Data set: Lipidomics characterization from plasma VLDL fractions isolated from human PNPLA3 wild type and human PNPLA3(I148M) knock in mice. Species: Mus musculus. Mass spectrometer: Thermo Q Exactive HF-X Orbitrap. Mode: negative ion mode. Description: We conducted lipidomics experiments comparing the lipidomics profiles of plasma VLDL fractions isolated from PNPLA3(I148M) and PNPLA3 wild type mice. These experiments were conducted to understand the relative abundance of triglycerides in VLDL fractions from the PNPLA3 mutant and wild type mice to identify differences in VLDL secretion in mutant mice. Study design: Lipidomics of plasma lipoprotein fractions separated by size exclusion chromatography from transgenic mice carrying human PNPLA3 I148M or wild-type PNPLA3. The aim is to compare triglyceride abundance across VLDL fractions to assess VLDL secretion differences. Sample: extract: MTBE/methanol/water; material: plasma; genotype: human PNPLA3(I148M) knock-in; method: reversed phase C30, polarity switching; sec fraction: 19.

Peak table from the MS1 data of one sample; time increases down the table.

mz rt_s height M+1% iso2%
249.0021 75 1.8e5 - -
295.1554 75 1.0e5 - -
213.0556 76 1.2e5 - -
582.9084 76 4.5e4 - -
654.8258 76 4.3e4 - -
538.9730 78 2.0e5 15 -
201.1129 78 1.3e5 - -
322.9709 78 9.0e4 - -
209.1544 78 8.9e4 - -
844.9481 78 6.1e4 - -
348.8575 78 5.7e4 - -
249.0100 79 8.9e4 - -
215.1284 79 6.9e4 - -
250.9805 79 5.8e4 - -
229.0506 79 4.5e4 - -
348.0228 80 8.6e4 - -
333.0772 82 1.0e5 - -
343.9952 82 5.6e4 - -
640.8095 82 4.2e4 - -
221.1543 83 6.5e4 - -
346.8847 83 5.5e4 - -
236.1057 84 1.1e5 - -
222.8976 84 7.4e4 - -
223.7980 84 9.9e4 - -
348.8826 84 5.5e4 - -
249.9640 84 4.8e4 - -
215.0510 85 8.2e4 - -
248.7299 85 5.9e4 - -
235.1702 86 4.3e4 - -
409.1086 87 2.2e5 28 -
317.0822 87 9.7e4 - -
221.8005 87 8.7e4 - -
523.1016 88 1.8e5 - -
281.0837 88 1.2e5 - -
656.8217 88 4.9e4 - -
282.0985 89 7.7e4 - -
224.8033 89 6.9e4 - -
325.0544 90 8.4e4 - -
248.8302 90 6.6e4 - -
224.8951 90 4.5e4 - -
235.9193 91 5.8e4 - -
331.9730 93 5.0e4 - -
371.8764 93 4.6e4 - -
204.9565 93 5.2e4 - -
460.8924 93 4.3e4 - -
225.7954 95 6.5e4 - -
239.0671 96 7.5e4 - -
458.8949 96 6.5e4 - -
285.9091 96 6.3e4 - -
297.9853 96 4.8e4 - -
247.1052 96 4.6e4 - -
249.0072 97 1.8e5 - -
542.8524 97 5.2e4 - -
289.0875 99 1.2e5 - -
265.1482 100 1.1e5 - -
514.8937 100 6.1e4 - -
298.1567 101 6.3e4 - -
304.9144 102 6.3e4 - -
380.9310 103 5.6e4 - -
247.7953 103 5.4e4 - -
262.9895 103 5.4e4 - -
556.8712 103 4.4e4 - -
212.8817 105 2.2e5 - -
303.9141 105 2.2e5 - -
362.8758 105 1.0e5 - -
250.9806 105 1.0e5 - -
568.8929 105 6.1e4 - -
582.9085 105 4.5e4 - -
248.9973 107 1.8e5 - -
349.8735 107 6.7e4 - -
250.1598 107 6.4e4 - -
486.9517 107 4.8e4 - -
540.9238 107 4.7e4 - -
347.8758 108 8.7e4 - -
233.1543 108 6.2e4 - -
534.9319 108 5.2e4 - -
334.0264 108 4.4e4 - -
522.9106 109 4.2e4 - -
411.1041 111 5.2e4 - -
552.9426 111 5.2e4 - -
346.9967 111 5.0e4 - -
249.0077 113 1.5e5 - -
224.9119 115 9.2e4 - -
348.8827 116 5.7e4 - -
242.1764 117 7.0e4 - -
348.8574 118 5.9e4 - -
227.9065 118 5.2e4 - -
642.8064 118 4.5e4 - -
248.9495 119 1.3e5 - -
248.9369 119 7.1e4 - -
334.0265 119 4.2e4 - -
304.9144 120 5.3e4 - -
249.1158 121 5.0e4 - -
249.9640 121 4.5e4 - -
356.8882 123 6.0e4 - -
235.9194 123 5.5e4 - -
356.9133 123 4.3e4 - -
390.8216 124 4.9e4 - -
283.1916 125 8.4e4 - -
285.9092 125 7.0e4 - -
